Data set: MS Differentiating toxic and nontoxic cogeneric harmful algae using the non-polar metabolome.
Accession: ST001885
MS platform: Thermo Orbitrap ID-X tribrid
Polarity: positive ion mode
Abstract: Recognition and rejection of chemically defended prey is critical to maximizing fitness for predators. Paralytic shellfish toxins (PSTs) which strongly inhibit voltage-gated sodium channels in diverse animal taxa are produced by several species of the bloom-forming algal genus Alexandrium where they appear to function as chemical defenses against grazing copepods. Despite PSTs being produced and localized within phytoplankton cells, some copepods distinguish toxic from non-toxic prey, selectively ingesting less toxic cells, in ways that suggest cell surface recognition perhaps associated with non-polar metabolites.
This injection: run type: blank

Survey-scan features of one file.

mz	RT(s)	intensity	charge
785.233	351	5.6e4	1
529.507	351	5.5e4	-
225.209	351	1.1e5	-
846.703	352	1.0e5	-
551.562	352	4.9e4	1
529.507	353	1.0e5	1
552.583	353	8.0e4	1
466.498	355	5.1e4	-
648.713	355	2.3e5	1
1024.823	355	1.6e5	1
850.776	355	8.4e4	1
872.719	356	1.6e5	1
864.792	356	7.1e4	1
763.671	356	6.0e4	1
665.533	356	6.6e4	1
734.651	356	5.2e4	1
1056.276	357	1.2e5	1
288.922	357	1.7e5	-
1083.287	357	1.7e5	1
775.813	359	6.9e4	1
660.577	361	1.1e5	1
776.661	361	1.5e5	1
579.496	361	8.6e4	1
936.771	362	1.5e5	1
574.540	362	5.9e4	1
834.703	363	1.1e5	1
1059.274	363	6.2e4	1
1280.348	364	6.7e4	1
802.677	365	6.7e4	1
632.582	365	7.1e4	1
980.797	366	2.2e5	1
582.630	367	9.1e4	1
1006.813	367	7.4e4	1
596.645	367	6.8e4	1
731.787	368	4.0e5	1
828.692	369	9.0e4	1
495.525	369	7.8e4	-
977.826	370	6.1e4	1
492.884	370	5.0e4	-
609.604	371	9.9e4	1
638.656	371	1.6e5	1
996.309	371	1.3e5	1
1153.111	371	6.0e4	-
1023.320	372	8.2e4	1
690.624	373	6.5e4	-
892.745	373	1.6e5	1
1321.375	375	4.4e5	1
936.771	375	2.9e5	1
1322.395	375	1.8e5	1
1300.320	375	1.5e5	1
1335.390	375	8.5e4	-
1315.293	375	6.3e4	1
218.920	375	5.1e4	-
1336.391	376	1.2e5	1
1299.319	376	1.1e5	-
732.635	376	6.5e4	1
1365.443	376	4.9e4	1
790.677	376	6.1e4	1
962.787	378	7.9e4	-
216.923	379	1.2e5	-
173.449	380	5.2e4	-
994.813	380	5.1e4	1
383.331	381	7.8e4	-
581.634	381	4.5e5	1
1160.341	381	1.0e5	1
525.572	382	9.2e4	1
596.598	382	8.9e4	1
502.496	382	7.4e4	1
194.118	382	6.8e4	-
784.666	382	5.5e4	1
848.719	383	1.4e5	1
186.044	384	5.8e4	-
963.790	384	5.4e4	-
892.745	385	3.8e5	1
680.703	385	7.3e4	1
211.194	385	6.5e4	-
506.530	385	2.4e5	1
607.650	385	1.1e5	1
579.582	385	8.3e4	1
593.512	385	7.9e4	-
593.634	386	1.4e5	1
918.760	386	9.7e4	1
588.556	386	5.1e4	-
1131.295	386	2.2e5	1
1157.306	386	1.8e5	1
1171.321	386	5.2e4	1
859.252	387	3.5e5	1
950.786	387	8.9e4	1
860.272	387	7.6e4	1
717.442	387	7.4e4	1
976.816	387	6.9e4	1
429.405	387	5.4e4	-
790.691	387	4.9e4	-
659.483	388	4.3e5	1
416.373	388	4.1e5	1
981.773	388	2.9e5	1
431.384	388	1.8e5	1
551.503	388	1.7e5	1
708.512	388	1.5e5	-
406.280	388	1.3e5	-
607.470	388	1.0e5	1
406.329	388	9.4e4	1
1155.047	388	9.2e4	1
313.274	388	8.4e4	-
863.446	388	7.9e4	1
936.849	388	7.5e4	1
653.466	388	6.9e4	-
614.572	388	5.8e4	1
961.804	388	5.4e4	-
727.471	388	1.8e5	1
1355.367	388	1.6e5	1
649.455	388	1.2e5	1
1354.367	388	1.1e5	-
1100.029	389	3.8e5	1
646.598	389	1.2e5	1
1381.377	389	5.4e4	1
1078.047	389	5.4e4	1
582.630	389	4.2e5	1
899.818	389	3.0e5	1
624.676	389	2.0e5	1
568.614	389	7.5e4	-
853.417	389	6.1e4	-
553.578	390	4.8e5	1
1018.073	390	2.9e5	1
1105.178	390	2.4e5	1
1130.295	390	2.2e5	-
921.799	390	1.6e5	1
1119.194	390	1.6e5	1
567.594	390	1.5e5	1
846.875	390	1.2e5	1
709.515	390	8.1e4	-
1040.055	390	7.1e4	-
430.364	390	6.2e4	-
173.448	390	1.1e5	-
366.373	390	7.3e4	-
1134.292	390	6.9e4	1
693.564	391	2.0e5	-
394.301	391	1.8e5	-
557.538	391	1.5e5	1
804.817	391	7.7e4	1
548.504	391	7.5e4	-
661.733	391	6.7e4	-
688.609	391	2.2e5	1
667.691	391	1.4e5	-
580.614	391	1.1e5	1
608.645	391	6.3e4	-
579.594	391	5.4e4	-
848.719	392	3.2e5	1
680.703	392	2.0e5	1
579.582	392	1.8e5	1
676.744	392	1.6e5	1
804.692	392	9.6e4	1
1374.338	393	1.6e5	1
225.209	393	1.2e5	-
1373.338	393	1.1e5	-
1409.410	393	9.7e4	-
601.564	393	7.3e4	-
875.738	393	6.3e4	-
1395.393	393	4.2e5	1
1396.414	393	1.1e5	1
704.640	393	9.7e4	1
1008.828	393	9.0e4	1
1438.461	393	8.3e4	1
1410.410	394	1.5e5	1
906.761	394	8.6e4	1
756.635	394	5.7e4	-
1070.328	394	1.8e5	1
1052.855	394	8.2e4	1
874.734	395	1.1e5	-
664.697	395	5.8e4	-
878.808	395	6.5e4	1
772.274	395	5.2e4	-
817.806	395	5.1e4	1
920.776	396	5.1e4	-
410.856	396	5.0e4	-
1235.361	398	2.0e5	1
693.564	398	1.8e5	1
1234.361	398	1.4e5	-
965.805	398	7.6e4	1
581.634	398	7.4e4	-
1261.371	398	6.8e4	1
595.650	398	6.1e4	-
648.677	398	5.4e4	1
759.818	398	5.1e5	1
494.529	398	1.3e5	1
688.609	399	2.6e5	1
1008.828	399	9.9e4	1
804.693	399	2.2e5	1
1428.386	399	1.5e5	1
862.734	399	8.7e4	1
784.578	399	6.3e4	-
803.544	400	2.1e5	-
1231.325	400	1.9e5	1
1245.340	400	7.2e4	1
1204.314	401	3.0e5	1
607.527	401	8.3e4	1
602.572	402	6.6e4	-
605.512	402	5.0e4	-
1469.413	402	3.6e5	1
1484.428	402	1.6e5	1
